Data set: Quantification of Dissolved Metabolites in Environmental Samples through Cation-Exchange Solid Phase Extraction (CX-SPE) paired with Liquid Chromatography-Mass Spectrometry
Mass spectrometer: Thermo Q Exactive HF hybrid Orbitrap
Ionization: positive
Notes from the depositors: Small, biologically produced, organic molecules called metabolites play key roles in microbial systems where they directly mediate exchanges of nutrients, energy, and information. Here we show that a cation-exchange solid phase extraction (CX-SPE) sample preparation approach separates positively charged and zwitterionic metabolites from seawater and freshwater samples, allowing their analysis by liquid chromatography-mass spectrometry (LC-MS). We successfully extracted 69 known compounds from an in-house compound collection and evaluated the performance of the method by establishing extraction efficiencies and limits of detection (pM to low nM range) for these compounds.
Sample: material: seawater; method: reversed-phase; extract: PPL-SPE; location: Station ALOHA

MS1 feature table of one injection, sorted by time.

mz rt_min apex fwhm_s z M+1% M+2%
272.170 1.09 2.7e5 3 - - -
96.045 1.09 2.3e5 6 - - -
152.107 1.09 1.6e5 3 - - -
147.056 1.09 1.4e5 2 - - -
251.103 1.09 1.3e5 14 - - -
258.097 1.09 1.3e5 30 - - -
397.124 1.09 1.2e5 34 - - -
193.097 1.09 1.1e5 2 - - -
270.097 1.09 9.9e4 34 - - -
386.108 1.09 9.5e4 42 - - -
418.135 1.09 9.4e4 45 - - -
111.044 1.10 4.9e5 3 - - -
168.063 1.10 3.0e5 3 - - -
284.113 1.10 2.9e5 4 - - -
208.118 1.10 1.6e5 2 - - -
219.122 1.10 1.3e5 3 - - -
344.098 1.10 1.1e5 29 - - -
224.128 1.10 1.0e5 8 - - -
127.039 1.10 9.9e4 4 - - -
146.081 1.10 3.7e5 2 - - -
259.115 1.10 2.1e5 4 - - -
145.049 1.10 1.9e5 2 - - -
191.139 1.10 1.2e5 2 - - -
374.108 1.10 1.1e5 27 - - -
99.081 1.10 9.7e4 29 - - -
286.092 1.10 8.9e4 34 - - -
399.140 1.10 8.5e4 35 - - -
282.191 1.10 7.8e4 1 - - -
245.113 1.11 3.3e5 3 - - -
369.129 1.11 1.6e5 41 - - -
268.139 1.11 1.1e5 3 - - -
237.087 1.11 9.4e4 5 - - -
327.155 1.11 8.9e4 5 - - -
143.048 1.11 7.9e4 5 - - -
137.096 1.11 6.6e4 2 - - -
135.080 1.11 6.1e4 2 - - -
245.063 1.11 3.5e5 4 - - -
189.123 1.11 2.6e5 4 - - -
240.108 1.11 1.5e5 3 - - -
291.105 1.11 7.6e4 2 - - -
173.130 1.12 3.5e5 3 - - -
127.125 1.12 3.4e5 3 - - -
113.060 1.12 2.5e5 35 - - -
217.118 1.12 1.9e5 2 - - -
91.028 1.12 1.0e5 14 - - -
109.092 1.12 9.3e4 1 - - -
124.044 1.12 7.3e4 5 - - -
276.108 1.12 2.1e5 4 - - -
328.150 1.12 1.1e5 3 - - -
345.137 1.12 1.1e5 2 - - -
254.102 1.12 8.7e4 5 - - -
282.134 1.12 6.0e4 3 - - -
274.126 1.13 5.3e5 2 - - -
234.134 1.13 1.5e5 9 - - -
125.071 1.13 1.4e5 3 - - -
297.202 1.13 9.8e4 2 - - -
250.144 1.13 9.4e4 32 - - -
296.136 1.13 7.5e4 3 - - -
197.080 1.13 7.1e4 8 - - -
245.150 1.13 7.0e4 2 - - -
103.055 1.13 5.0e5 3 - - -
200.092 1.13 2.7e5 3 - - -
276.144 1.13 2.5e5 3 - - -
236.128 1.13 1.5e5 27 - - -
387.242 1.13 1.1e5 4 - - -
314.123 1.13 9.8e4 3 - - -
160.039 1.13 8.5e4 15 - - -
123.117 1.13 6.8e4 11 - - -
430.134 1.13 6.2e4 3 - - -
275.160 1.14 3.3e5 3 - - -
129.102 1.14 1.9e5 3 - - -
266.139 1.14 1.4e5 19 - - -
404.119 1.14 9.4e4 26 - - -
206.139 1.14 8.8e4 2 - - -
131.049 1.14 8.5e4 2 - - -
370.207 1.14 8.4e4 3 - - -
222.149 1.14 8.3e4 7 - - -
298.165 1.14 8.3e4 10 - - -
310.140 1.14 7.2e4 4 - - -
270.170 1.14 6.6e4 2 - - -
306.155 1.14 6.3e4 6 - - -
157.097 1.14 2.1e5 4 - - -
220.118 1.14 1.5e5 3 - - -
149.060 1.14 1.2e5 18 - - -
273.144 1.14 1.0e5 5 - - -
195.102 1.14 8.9e4 4 - - -
312.155 1.14 8.3e4 4 - - -
294.191 1.14 7.9e4 2 - - -
142.052 1.14 7.1e4 2 - - -
386.238 1.15 5.0e5 5 - - -
144.102 1.15 2.4e5 3 - - -
289.139 1.15 1.9e5 3 - - -
192.115 1.15 1.7e5 4 - - -
240.087 1.15 1.2e5 7 - - -
376.218 1.15 1.2e5 3 - - -
254.175 1.15 1.0e5 7 - - -
381.173 1.15 7.6e4 4 - - -
207.113 1.15 7.5e4 3 - - -
157.050 1.15 6.8e4 2 - - -
228.087 1.15 6.2e4 3 - - -
124.048 1.15 6.0e4 3 - - -
231.123 1.16 1.5e5 3 - - -
181.026 1.16 1.4e5 2 - - -
226.084 1.16 1.1e5 2 - - -
194.081 1.16 1.0e5 5 - - -
244.118 1.16 9.2e4 27 - - -
245.099 1.16 9.1e4 4 - - -
364.124 1.16 6.9e4 2 - - -
167.963 1.16 6.7e4 10 - - -
178.086 1.16 6.6e4 9 - - -
373.124 1.16 6.3e4 2 - - -
185.115 1.16 6.3e4 2 - - -
173.081 1.16 7.6e4 3 - - -
200.128 1.16 7.1e4 4 - - -
149.081 1.17 1.1e5 2 - - -
167.081 1.17 8.3e4 3 - - -
232.118 1.17 2.0e5 3 - - -
198.076 1.18 8.3e4 4 - - -
155.081 1.18 7.0e4 4 - - -
166.123 1.18 6.6e4 6 - - -
209.092 1.18 6.4e4 2 - - -
172.133 1.18 6.4e4 3 - - -
314.217 1.18 3.9e5 2 - - -
179.948 1.18 7.6e4 2 - - -
432.150 1.18 6.4e4 5 - - -
249.123 1.18 6.3e4 3 - - -
127.112 1.18 5.9e4 3 - - -
111.056 1.19 1.3e5 5 - - -
196.097 1.19 7.2e4 7 - - -
174.112 1.19 1.3e5 6 - - -
218.138 1.19 8.2e4 4 - - -
406.135 1.19 6.8e4 2 - - -
250.051 1.19 6.7e4 7 - - -
278.123 1.19 6.2e4 3 - - -
119.061 1.20 1.6e5 3 - - -
183.065 1.20 1.2e5 10 - - -
264.144 1.20 1.1e5 5 - - -
114.965 1.20 6.3e4 4 - - -
173.081 1.20 6.2e4 3 - - -
165.112 1.20 5.3e5 3 - - -
210.170 1.20 2.9e5 2 - - -
181.085 1.20 9.0e4 16 - - -
182.139 1.21 1.4e5 3 - - -
252.159 1.21 1.3e5 9 - - -
97.008 1.21 8.3e4 17 - - -
161.081 1.21 1.7e5 3 - - -
199.169 1.21 7.0e4 6 - - -
305.121 1.22 3.0e5 3 - - -
307.129 1.22 2.2e5 5 - - -
300.165 1.22 1.9e5 3 - - -
328.197 1.22 1.3e5 7 - - -
283.139 1.22 1.2e5 3 - - -
438.201 1.22 8.9e4 2 - - -
103.076 1.22 7.4e4 3 - - -
196.133 1.22 7.1e4 3 - - -
443.156 1.22 6.7e4 1 - - -
314.087 1.22 6.6e4 6 - - -
184.133 1.22 6.1e4 6 - - -
101.060 1.22 3.3e5 6 - - -
213.970 1.22 6.9e4 7 - - -
205.981 1.22 6.6e4 1 - - -
427.135 1.22 5.8e4 4 - - -
224.149 1.23 5.3e5 3 - - -
208.133 1.23 1.6e5 5 - - -
133.086 1.23 1.3e5 3 - - -
149.071 1.23 1.2e5 2 - - -
180.159 1.23 9.3e4 3 - - -
279.134 1.23 7.1e4 2 - - -
179.091 1.23 3.4e5 3 - - -
196.118 1.23 3.1e5 3 - - -
161.038 1.23 2.0e5 3 - - -
169.122 1.23 6.6e4 7 - - -
390.187 1.23 6.4e4 2 - - -
114.967 1.23 6.3e4 2 - - -
234.112 1.23 6.0e4 4 - - -
307.165 1.24 9.9e4 3 - - -
209.092 1.24 7.1e4 4 - - -
95.061 1.24 6.9e4 2 - - -
124.048 1.24 6.1e4 2 - - -
238.067 1.24 5.9e4 4 - - -
239.139 1.25 6.6e4 5 - - -
139.087 1.25 9.4e4 2 - - -
165.066 1.25 8.7e4 2 - - -
169.046 1.25 8.7e4 15 - - -
294.155 1.25 6.5e4 3 - - -
322.150 1.25 5.8e4 3 - - -
244.202 1.26 3.5e5 3 - - -
197.092 1.26 3.4e5 3 - - -
230.102 1.26 1.2e5 18 - - -
386.238 1.26 1.0e5 2 - - -
263.103 1.26 5.9e4 4 - - -
351.162 1.26 2.8e5 5 - - -
283.129 1.26 2.3e5 8 - - -
138.091 1.26 1.5e5 4 - - -
348.129 1.26 1.1e5 34 - - -
301.139 1.26 8.3e4 8 - - -
355.102 1.26 7.3e4 11 - - -
273.144 1.26 6.5e4 3 - - -
346.207 1.27 5.2e5 6 1 17 -
206.118 1.27 1.3e5 25 - - -
